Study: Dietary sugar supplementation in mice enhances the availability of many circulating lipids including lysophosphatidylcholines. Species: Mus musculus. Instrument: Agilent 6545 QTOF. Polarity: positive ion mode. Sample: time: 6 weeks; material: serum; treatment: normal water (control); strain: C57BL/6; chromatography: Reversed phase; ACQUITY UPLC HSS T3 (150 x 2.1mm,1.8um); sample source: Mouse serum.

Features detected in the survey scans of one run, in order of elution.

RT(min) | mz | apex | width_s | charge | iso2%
3.36 | 588.8 | 3.6e2 | 7 | - | -
3.37 | 550.9 | 1.7e3 | 192 | - | -
3.37 | 286.3 | 1.6e3 | 8 | - | -
3.38 | 792.8 | 4.7e2 | 21 | - | -
3.39 | 924.8 | 9.9e2 | 108 | - | -
3.39 | 258.3 | 5.8e2 | 9 | - | -
3.40 | 793.6 | 5.4e2 | 8 | - | -
3.40 | 253.2 | 3.3e2 | 3 | - | -
3.41 | 284.3 | 7.1e2 | 7 | - | -
3.42 | 412.9 | 3.1e2 | 6 | - | -
3.42 | 390.9 | 2.9e2 | 3 | - | -
3.42 | 762.5 | 3.8e2 | 8 | - | -
3.43 | 792.6 | 1.1e3 | 11 | - | -
3.43 | 484.4 | 3.0e2 | 8 | - | -
3.46 | 748.5 | 1.6e3 | 10 | 1 | -
3.46 | 386.2 | 4.8e2 | 7 | - | -
3.46 | 297.2 | 3.7e2 | 4 | - | -
3.46 | 535.8 | 3.2e2 | 6 | - | -
3.47 | 535.3 | 4.8e2 | 18 | - | -
3.47 | 313.1 | 3.9e2 | 7 | - | -
3.47 | 790.6 | 3.9e2 | 10 | - | -
3.47 | 716.5 | 3.5e2 | 8 | - | -
3.47 | 716.4 | 1.8e3 | 10 | 1 | -
3.47 | 184.1 | 1.3e3 | 9 | - | -
3.47 | 748.8 | 1.3e3 | 39 | 1 | -
3.47 | 761.5 | 1.1e3 | 11 | - | -
3.47 | 470.3 | 4.7e2 | 8 | - | -
3.47 | 1496.6 | 3.6e2 | 33 | - | -
3.49 | 456.3 | 6.4e2 | 7 | - | -
3.49 | 398.3 | 5.3e2 | 11 | - | -
3.51 | 705.5 | 7.8e2 | 9 | - | -
3.52 | 483.4 | 5.6e2 | 8 | - | -
3.52 | 440.9 | 4.4e2 | 60 | - | -
3.52 | 946.8 | 8.0e2 | 248 | - | -
3.54 | 704.5 | 2.0e3 | 9 | - | -
3.54 | 469.4 | 3.8e2 | 6 | - | -
3.55 | 283.2 | 4.3e2 | 5 | - | -
3.57 | 672.4 | 1.5e3 | 10 | - | -
3.57 | 293.2 | 3.0e2 | 5 | - | -
3.58 | 566.8 | 2.9e2 | 3 | - | -
3.59 | 315.3 | 5.6e2 | 12 | - | -
3.60 | 673.4 | 6.9e2 | 11 | - | -
3.62 | 253.2 | 7.1e2 | 18 | - | -
3.62 | 296.3 | 6.5e2 | 9 | - | -
3.62 | 512.3 | 4.1e2 | 8 | - | -
3.62 | 526.3 | 5.8e2 | 7 | - | -
3.63 | 664.5 | 3.9e2 | 6 | - | -
3.63 | 301.2 | 3.5e2 | 8 | - | -
3.64 | 268.3 | 1.5e3 | 10 | - | -
3.64 | 628.4 | 1.1e3 | 12 | 1 | -
3.65 | 590.3 | 8.5e2 | 8 | - | -
3.66 | 766.3 | 5.1e2 | 6 | - | -
3.67 | 572.4 | 2.1e3 | 3 | - | -
3.67 | 286.3 | 8.6e2 | 11 | - | -
3.67 | 517.4 | 4.7e2 | 18 | - | -
3.67 | 284.3 | 4.3e2 | 11 | - | -
3.68 | 529.4 | 1.9e3 | 21 | - | -
3.69 | 585.4 | 3.3e2 | 5 | - | -
3.71 | 578.4 | 4.5e2 | 6 | - | -
3.71 | 584.4 | 7.9e2 | 10 | - | -
3.71 | 542.3 | 5.4e2 | 8 | - | -
3.71 | 503.4 | 3.3e2 | 9 | - | -
3.72 | 620.4 | 3.6e2 | 6 | - | -
3.73 | 214.2 | 3.6e2 | 3 | - | -
3.75 | 530.4 | 7.7e2 | 17 | - | -
3.76 | 523.3 | 6.1e2 | 8 | - | -
3.76 | 333.3 | 8.5e2 | 8 | - | -
3.76 | 716.4 | 3.4e2 | 2 | - | -
3.77 | 576.4 | 5.1e2 | 8 | - | -
3.77 | 750.3 | 5.1e2 | 12 | - | -
3.77 | 540.3 | 3.8e2 | 11 | - | -
3.79 | 618.2 | 1.5e3 | 10 | - | -
3.79 | 792.1 | 6.6e2 | 10 | - | -
3.79 | 814.1 | 5.4e2 | 11 | - | -
3.80 | 614.2 | 8.3e2 | 13 | - | -
3.80 | 390.9 | 3.3e2 | 7 | - | -
3.81 | 242.9 | 4.2e2 | 8 | - | -
3.81 | 448.3 | 4.1e2 | 6 | - | -
3.81 | 793.1 | 3.2e2 | 5 | - | -
3.82 | 763.3 | 9.7e2 | 12 | 1 | -
3.82 | 615.2 | 4.1e2 | 8 | - | -
3.82 | 511.4 | 3.5e2 | 8 | - | -
3.82 | 412.9 | 3.2e2 | 11 | - | -
3.83 | 749.3 | 9.3e2 | 11 | - | -
3.83 | 1474.7 | 3.0e2 | 4 | - | -
3.85 | 175.1 | 5.3e2 | 8 | - | -
3.85 | 532.4 | 5.0e2 | 8 | - | -
3.85 | 777.3 | 4.7e2 | 9 | - | -
3.86 | 362.3 | 4.9e2 | 11 | - | -
3.87 | 265.3 | 5.1e2 | 9 | - | -
3.87 | 502.3 | 3.9e2 | 5 | - | -
3.88 | 571.4 | 3.0e2 | 5 | - | -
3.89 | 566.3 | 1.1e3 | 8 | - | -
3.89 | 617.4 | 6.3e2 | 7 | - | -
3.90 | 742.3 | 5.0e2 | 7 | - | -
3.91 | 424.3 | 1.3e3 | 12 | - | -
3.91 | 655.3 | 1.2e3 | 10 | - | -
3.92 | 488.4 | 5.8e2 | 8 | - | -
3.92 | 704.9 | 3.4e2 | 2 | - | -
3.93 | 467.4 | 6.9e2 | 10 | - | -
